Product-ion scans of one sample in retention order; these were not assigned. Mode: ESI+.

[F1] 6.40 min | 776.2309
- intense: 184.0741, 281.0530, 299.0618, 355.0704, 356.0698, 371.1033, 372.1006, 445.1227
- moderate: 223.0639, 357.0688, 359.0353, 360.0364, 429.0895, 503.1053

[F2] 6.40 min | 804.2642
- intense: 184.0738
- moderate: 175.1316, 195.0954, 215.1422, 313.2000, 473.1954, 507.2585, 601.5208, 801.6929, 802.5667, 802.6843
- faint: 185.0727, 186.0756, 616.0638

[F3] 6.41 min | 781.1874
- intense: 184.0753, 781.1862
- moderate: 124.0845, 300.0623, 357.0722, 371.0976, 372.0980, 373.1001, 429.0830, 446.1219, 447.1201
- faint: 185.0772, 223.0636, 448.1128

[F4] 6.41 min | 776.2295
- intense: 184.0739, 223.0644, 281.0473, 299.0645, 300.0676, 355.0678, 356.0656, 359.0321, 371.1003, 429.0817, 430.0861, 445.1218, 446.1157, 772.6005

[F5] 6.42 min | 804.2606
- intense: 184.0736, 801.6840
- moderate: 138.1028, 185.0773, 461.2065, 518.0228, 581.4718, 624.4962, 636.3009, 687.5549, 746.3330, 747.4936, 748.5103, 802.7115

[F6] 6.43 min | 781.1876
- intense: 184.0731, 781.1870
- moderate: 124.0914, 185.0777, 285.0180, 297.0791, 355.0701, 356.0746, 357.0688, 372.1023, 373.0959, 430.0855, 445.1241, 446.1199

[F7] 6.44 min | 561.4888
- intense: 559.4733, 559.5218, 561.4914
- moderate: 226.9493, 247.2110, 270.0409, 273.2555, 299.3032, 376.1750, 417.3438, 427.3748, 449.9194, 478.5300, 503.5978

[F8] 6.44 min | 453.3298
- intense: 453.3324
- moderate: 149.0145, 179.9751, 184.9477, 187.0366, 197.0785, 225.8871, 239.1089, 243.9361, 278.1458, 285.8251, 329.1764, 434.4047, 451.2280

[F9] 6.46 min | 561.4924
- intense: 559.5174, 561.4876
- moderate: 190.9197, 247.1469, 255.1669, 281.2960, 307.2648, 309.3340, 327.3306, 343.0121, 346.7497, 479.4639, 559.4321, 559.4739

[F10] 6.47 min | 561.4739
- intense: 559.3902, 559.5143
- moderate: 81.0442, 190.8696, 203.0504, 223.8771, 263.2666, 277.2989, 291.2312, 305.2410, 310.3227, 405.3734, 526.4630, 535.4417

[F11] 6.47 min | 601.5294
- intense: 321.2342, 599.4559, 601.5281
- moderate: 180.9981, 256.9119, 282.2510, 318.2136, 322.2528, 366.2404, 420.9313, 483.0388, 529.3853, 543.4091, 598.4534

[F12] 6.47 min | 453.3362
- intense: 187.0364, 453.3347
- moderate: 180.9167, 188.0439, 215.0428, 285.8205, 286.8394, 295.1841, 385.2346, 409.1860, 413.2650, 440.3101, 444.1766, 451.3022

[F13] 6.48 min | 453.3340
- intense: 187.0354, 453.3399
- moderate: 82.9353, 90.9772, 153.0934, 184.9453, 205.0468, 239.0520, 302.8386, 384.9824, 390.7755, 433.4178, 436.4096, 444.8087

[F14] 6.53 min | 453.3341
- intense: 187.0362, 188.0415, 453.3343
- faint: 205.0478

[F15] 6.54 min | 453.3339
- intense: 187.0357, 453.3344
- moderate: 188.0417, 205.0448

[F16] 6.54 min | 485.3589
- intense: 485.3636
- moderate: 80.9493, 207.0978, 216.9205, 219.0686, 261.0890, 274.8714, 318.8210, 319.0864, 337.1570, 441.3662, 453.3372, 465.4391, 467.3429

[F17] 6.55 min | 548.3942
- intense: 89.0977, 190.8808, 264.1885, 274.2682, 382.9566, 385.1697, 431.3841, 465.2164, 484.3669, 545.4485, 545.5025, 546.3422, 546.4772, 548.4024

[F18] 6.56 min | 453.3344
- intense: 187.0367, 453.3336
- moderate: 188.0402
- faint: 189.0404, 205.0501

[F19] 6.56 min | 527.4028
- intense: 527.4004
- moderate: 85.0320, 107.9667, 121.1017, 133.0845, 190.9046, 216.9223, 217.1208, 219.0541, 221.9616, 332.8154, 358.9573, 485.3599, 504.1315

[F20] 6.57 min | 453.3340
- intense: 187.0364, 453.3338
- moderate: 188.0412
- faint: 205.0512

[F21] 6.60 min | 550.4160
- intense: 119.0839, 131.0839, 169.0989, 237.1621, 550.4167
- moderate: 159.1179, 175.1447, 183.1163, 196.1180, 197.1299, 225.1140, 231.1823, 298.3473, 458.3617

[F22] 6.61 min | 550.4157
- intense: 145.1004, 550.4214
- moderate: 157.0999, 173.1335, 175.1433, 186.1382, 195.1211, 198.1398, 211.1490, 225.1535, 336.2477, 458.3513, 459.3657, 460.3669

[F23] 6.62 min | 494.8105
- intense: 187.0374, 188.0414, 453.3353
- moderate: 104.1030, 121.0976, 195.9695, 271.2001, 285.8144, 289.9668, 379.7873, 431.8061, 446.1925, 454.3382, 492.2313

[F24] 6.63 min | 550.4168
- intense: 119.0841, 121.0984, 133.0997, 135.1149, 157.1006, 173.1299, 185.1303, 187.1541, 197.1325, 251.1823, 305.2250, 458.3575, 460.3602, 550.4092

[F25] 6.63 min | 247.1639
- intense: 124.0863
- moderate: 125.0907, 165.0880, 165.1094, 206.1424, 207.1388, 240.8737, 247.1672
- faint: 80.9452, 125.9418, 196.8651

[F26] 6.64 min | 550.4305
- intense: 120.0867, 133.1005, 173.1364, 182.1072, 183.1184, 189.1230, 196.1197, 197.1309, 199.1453, 261.1676, 287.1935, 298.3430, 458.3579, 547.2902

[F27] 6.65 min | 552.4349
- intense: 550.6286
- moderate: 170.1032, 298.3454, 550.4153
- faint: 158.1022, 173.0167, 192.9786, 209.1329, 270.2003, 304.9910, 428.3081, 435.3917, 483.9490, 552.4417

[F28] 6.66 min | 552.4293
- intense: 550.6269
- moderate: 79.0522, 105.0687, 121.1042, 133.1036, 156.0867, 173.1294, 187.9660, 195.1154, 245.8938, 291.0290, 299.2803, 305.2329, 552.4251

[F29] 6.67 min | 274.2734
- intense: 274.2768
- moderate: 80.9485, 196.0243, 254.2527, 254.2841, 272.2479

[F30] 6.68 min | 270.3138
- intense: 270.3135
- moderate: 191.0043, 230.1403

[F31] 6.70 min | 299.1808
- intense: 299.1832
- moderate: 81.0694, 163.9117, 185.8897, 214.0826, 226.1500, 256.2574

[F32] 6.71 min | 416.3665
- intense: 80.9464, 416.3660
- moderate: 119.0907, 151.0750, 152.0828, 190.9748, 241.0677, 245.9122, 312.3300, 345.7688, 356.1475, 414.2855, 414.3181, 414.3588

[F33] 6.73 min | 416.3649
- intense: 80.9468, 151.0736, 416.3646
- moderate: 82.9438, 90.9775, 150.0686, 152.0828, 191.1060, 359.1648
- faint: 119.0885, 138.0644, 163.0720, 187.1117, 285.2416

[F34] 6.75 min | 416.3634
- intense: 80.9466, 151.0749, 416.3693
- moderate: 138.0689, 150.0658, 153.0820, 183.0627, 190.9020, 238.8306, 251.1447, 328.9465, 347.9919, 414.2353, 414.2713

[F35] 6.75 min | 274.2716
- intense: 274.2729
- moderate: 80.9473, 133.9290, 231.2495, 256.2609
- faint: 232.9187

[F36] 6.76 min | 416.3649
- intense: 80.9473, 151.0747, 416.3670
- moderate: 120.0908, 138.0677, 152.0866, 163.0231, 177.0937, 187.9750, 208.9072, 210.8284, 246.9517, 387.2218, 414.3268

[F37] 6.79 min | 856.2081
- intense: 856.2098
- moderate: 190.9051, 224.0610, 297.0826, 298.0916, 342.0175, 355.0692, 357.0768, 371.1008, 372.1029, 373.0990, 431.0889, 447.1340, 519.2601

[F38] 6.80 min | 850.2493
- intense: 299.0609, 355.0693, 356.0673, 371.1015, 372.1016, 373.1002, 429.0855, 445.1198, 446.1207
- moderate: 281.0485, 359.0171, 447.1220, 503.1108, 815.2335

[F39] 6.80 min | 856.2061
- intense: 856.2039
- moderate: 167.0541, 281.0455, 297.0782, 299.0602, 355.0729, 357.0727, 371.0995, 372.1071, 373.1165, 430.0923, 432.0802, 447.1152, 640.4941

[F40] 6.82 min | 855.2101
- intense: 355.0699, 855.2053
- moderate: 223.0619, 281.0529, 298.0833, 356.0754, 359.0321, 372.1015, 374.1009, 415.0562, 445.1244, 446.1181, 737.9930, 852.2553

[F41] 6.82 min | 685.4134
- intense: 210.0838, 223.0603, 319.2221, 339.2966, 344.0051, 381.2286, 390.9640, 450.6960, 474.9785, 595.4283, 627.4510, 645.3959, 683.4841, 683.5418

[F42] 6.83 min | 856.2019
- intense: 856.2108
- moderate: 168.0508, 179.0650, 216.9194, 271.1220, 281.0485, 356.0759, 357.0781, 439.0242, 446.1259, 505.1017, 524.8383, 640.8730, 685.4291

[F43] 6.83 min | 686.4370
- intense: 686.4398
- moderate: 203.9903, 284.8159, 307.2831, 313.2509, 358.8261, 395.4064, 442.7291, 443.2486, 454.2321, 536.6027, 629.4423, 672.7322, 683.3683

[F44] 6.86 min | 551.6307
- intense: 551.6355
- moderate: 80.9463, 123.0406, 142.9375, 195.1146, 252.2592, 275.2436, 310.3319, 316.9814, 364.1919, 531.4077, 548.3817, 549.3293, 549.5004

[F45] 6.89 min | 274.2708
- intense: 274.2731
- moderate: 165.9076, 190.8999, 191.0161, 212.2400, 215.1471, 237.9736, 254.2447, 261.1713, 272.1857, 272.3248

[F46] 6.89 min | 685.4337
- intense: 685.4318
- moderate: 139.0692, 206.8888, 262.9945, 275.1259, 341.1736, 381.3067, 488.1838, 514.8339, 522.6586, 627.9792, 683.4409
- faint: 336.1867, 627.4114

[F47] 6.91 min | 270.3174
- intense: 270.3167
- moderate: 151.1133, 186.2218, 254.2572

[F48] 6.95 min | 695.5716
- intense: 327.2291, 695.5718
- moderate: 124.0779, 235.1936, 238.0795, 252.1619, 252.1960, 317.3300, 414.2281, 539.2858, 626.1785, 629.4534, 677.4214, 693.3892

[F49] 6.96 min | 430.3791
- intense: 164.0839, 165.0908, 430.3760
- moderate: 137.0977, 163.1106, 166.0976, 173.1302, 177.0906, 205.1207, 219.1404, 233.1538, 247.1701, 360.3026, 412.3654

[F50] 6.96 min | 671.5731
- intense: 669.5518, 671.5750
- moderate: 119.0837, 147.1136, 277.1361, 291.1447, 303.7019, 351.1832, 369.3532, 531.2367, 629.3827, 656.3551, 669.2501, 669.3452

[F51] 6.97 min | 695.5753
- intense: 327.2299, 695.5709
- moderate: 86.1032, 125.1359, 167.1774, 195.0975, 327.8701, 455.2435, 658.5151, 690.5806, 692.4059, 693.3896
- faint: 321.2669, 613.5935

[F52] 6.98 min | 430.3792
- intense: 165.0910, 430.3801
- moderate: 163.1108, 164.0830, 166.0935, 177.0897, 191.1097, 205.1222
- faint: 151.0753, 175.1125, 206.1286, 219.1420, 289.2154, 303.2293

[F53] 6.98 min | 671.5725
- intense: 669.5594, 671.5762
- moderate: 147.1152, 164.9077, 262.8309, 286.2413, 298.8858, 303.2307, 327.3054, 503.0827, 550.2650, 583.2990, 637.4807, 644.5744

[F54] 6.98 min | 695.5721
- intense: 695.5706
- moderate: 85.1020, 161.1337, 367.3120, 407.2423, 414.3137, 448.4002, 514.2496, 622.5262, 692.4746
- faint: 147.1147, 277.2186, 581.5234, 692.4123

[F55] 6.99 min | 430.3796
- intense: 165.0907, 430.3807
- moderate: 163.1117, 164.0831
- faint: 166.0953, 177.0904, 191.1052, 205.1208, 219.1369, 233.1533, 247.1694, 289.2204, 303.2311, 411.3650

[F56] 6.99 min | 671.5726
- intense: 671.5713
- moderate: 111.1220, 135.1128, 190.0517, 221.2318, 255.9702, 260.1032, 264.8377, 303.2350, 439.2672, 482.1339, 662.2676, 669.5598
- faint: 384.9754

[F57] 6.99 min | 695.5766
- intense: 695.5741
- moderate: 292.8683, 327.2273, 416.3071, 532.7522, 693.5188
- faint: 279.2217, 297.2327, 442.2632, 543.9691, 599.5834, 642.5920, 659.0887, 693.6207

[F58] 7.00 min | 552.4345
- intense: 550.6306
- moderate: 133.0979, 165.0963, 167.0849, 178.0615, 185.1317, 197.1261, 211.1487, 249.1650, 299.3022, 314.3481, 458.3553
- faint: 121.0985, 214.8909

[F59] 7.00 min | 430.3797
- intense: 165.0905, 430.3799
- moderate: 163.1112, 164.0820, 205.1224, 219.1371
- faint: 164.1154, 166.0963, 177.0896, 187.1108, 191.1081, 233.1489, 303.2364, 317.2510

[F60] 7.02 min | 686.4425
- intense: 686.4356
- moderate: 85.0629, 163.0195, 281.0518, 297.1162, 369.3463, 429.0952, 513.4799, 559.4974, 571.5269, 656.1625, 669.6191, 683.5186, 684.4814

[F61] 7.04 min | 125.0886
- intense: 83.0611, 125.0915

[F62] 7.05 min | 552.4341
- intense: 550.6316
- moderate: 121.1039, 123.1189, 142.9349, 279.1181, 460.3703
- faint: 147.0815, 251.1753, 280.2583, 325.2104, 446.3047, 461.3777, 511.2866, 550.5140

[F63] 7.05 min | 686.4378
- intense: 140.9820, 253.1436, 341.2385, 457.2450, 549.3293, 591.3674, 683.3411, 684.4618, 686.4427
- moderate: 208.1047, 245.1481, 324.1511, 564.5128, 657.1909

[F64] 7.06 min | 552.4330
- intense: 550.6284
- moderate: 197.1361, 460.3725, 461.3723, 552.4286
- faint: 156.9757, 173.1261, 220.9068, 257.1806, 281.2198, 320.2603, 344.2392, 357.2169, 446.3509

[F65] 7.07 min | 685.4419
- intense: 685.4390
- moderate: 281.1489, 369.2449, 381.1772, 534.4261, 573.1475, 629.4800, 667.5374, 683.3725, 683.4499, 683.5122
- faint: 197.0781, 442.3047, 517.1246

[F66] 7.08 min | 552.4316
- intense: 550.6273
- moderate: 157.0990, 460.3689, 550.5567, 552.4346
- faint: 107.0836, 124.8490, 185.1354, 187.1416, 251.0806, 281.2960, 299.2798, 398.2983, 550.4371

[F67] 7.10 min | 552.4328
- intense: 550.6283
- moderate: 460.3659, 552.4293
- faint: 107.0852, 147.1154, 158.1222, 216.9220, 221.1339, 222.1414, 242.1963, 263.1824, 298.3214

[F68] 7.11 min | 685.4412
- intense: 685.4390
- moderate: 158.1546, 277.0803, 431.9142, 445.1466, 511.3738, 569.3008, 683.3743
- faint: 101.1165, 219.1401, 292.9385, 656.1857, 657.1822, 682.4776

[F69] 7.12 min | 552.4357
- intense: 550.6291
- moderate: 552.4321
- faint: 135.1179, 157.0992, 216.0641, 460.3628, 509.5174, 550.5750

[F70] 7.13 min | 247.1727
- intense: 124.0864, 125.0902
- moderate: 190.1203, 203.9894, 206.1494, 230.1445
- faint: 80.9457, 107.9652, 148.0833, 158.9909, 189.1124, 240.8763

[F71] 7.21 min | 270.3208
- intense: 100.0761, 143.0693, 158.0594, 186.2202, 226.8954, 254.2476

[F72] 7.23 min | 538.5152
- intense: 264.2681, 282.2818, 299.3078, 520.5116, 521.5080
- moderate: 123.0435, 150.1021, 161.8989, 226.2655, 252.2665, 256.2640, 265.2728, 281.3041, 489.8148

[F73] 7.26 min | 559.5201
- intense: 559.5216
- moderate: 140.9579, 173.9835, 177.1290, 190.9014, 255.9589, 265.1799, 352.8978, 394.1568, 396.1777, 474.2755, 493.0207, 498.9753, 557.3708

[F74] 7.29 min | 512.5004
- intense: 512.5027
- moderate: 142.9055, 142.9384, 169.0462, 175.0352, 216.9237, 256.2610, 266.8494, 276.8027, 283.2689, 319.2300, 345.2465, 436.8061, 510.4269

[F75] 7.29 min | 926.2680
- intense: 355.0716, 371.1022, 372.0968, 373.1004, 446.1279
- moderate: 223.0644, 281.0556, 295.1057, 298.0899, 341.2922, 359.0252, 402.0977, 430.0930, 445.1269

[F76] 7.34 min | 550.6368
- intense: 550.6297
- moderate: 142.9404, 216.9230
- faint: 148.0681, 193.0070, 208.8904, 298.3524, 299.3483, 316.8404, 401.8365, 432.1231, 462.1994, 492.9951, 548.4202

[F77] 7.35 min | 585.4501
- intense: 585.4519
- moderate: 82.9423, 97.0633, 247.8796, 248.0920, 252.9734, 281.1096, 283.1028, 297.1194, 383.0191, 407.1838, 416.9643, 468.9852, 537.5343

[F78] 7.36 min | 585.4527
- intense: 585.4489
- moderate: 96.0909, 132.9830, 140.9747, 141.0906, 259.0168, 282.2806, 288.8338, 312.3040, 323.1631, 523.9471, 530.3761, 548.4387, 583.4851

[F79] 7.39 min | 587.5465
- intense: 585.4497, 587.5514
- faint: 80.9441, 135.9684, 216.9190, 218.9146, 284.8213, 294.9327, 467.0299, 500.2157, 518.0259, 549.6115, 584.5049, 585.2914

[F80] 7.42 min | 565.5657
- intense: 281.2943, 282.2837, 299.3097, 310.3099, 311.3200, 565.5723
- moderate: 90.9762, 226.9569, 233.9137, 282.0921, 283.2848, 378.8606, 394.7992, 397.9813

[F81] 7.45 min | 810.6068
- intense: 184.0733, 808.4948, 810.5955
- moderate: 124.9992, 216.9125, 262.2554, 373.2208, 547.2848, 806.5782, 807.5690
- faint: 81.0682, 134.0177, 269.9497, 671.9274

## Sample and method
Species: Homo sapiens
Mass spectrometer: maXis
Preparation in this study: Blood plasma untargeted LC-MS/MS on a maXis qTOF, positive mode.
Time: 000 min after dosing
Treatment: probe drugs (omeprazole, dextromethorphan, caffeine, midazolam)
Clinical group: before antibiotics
Method: LC-MS/MS positive mode maXis
Material: blood plasma
Project: INN - Drug Metabolism Blood
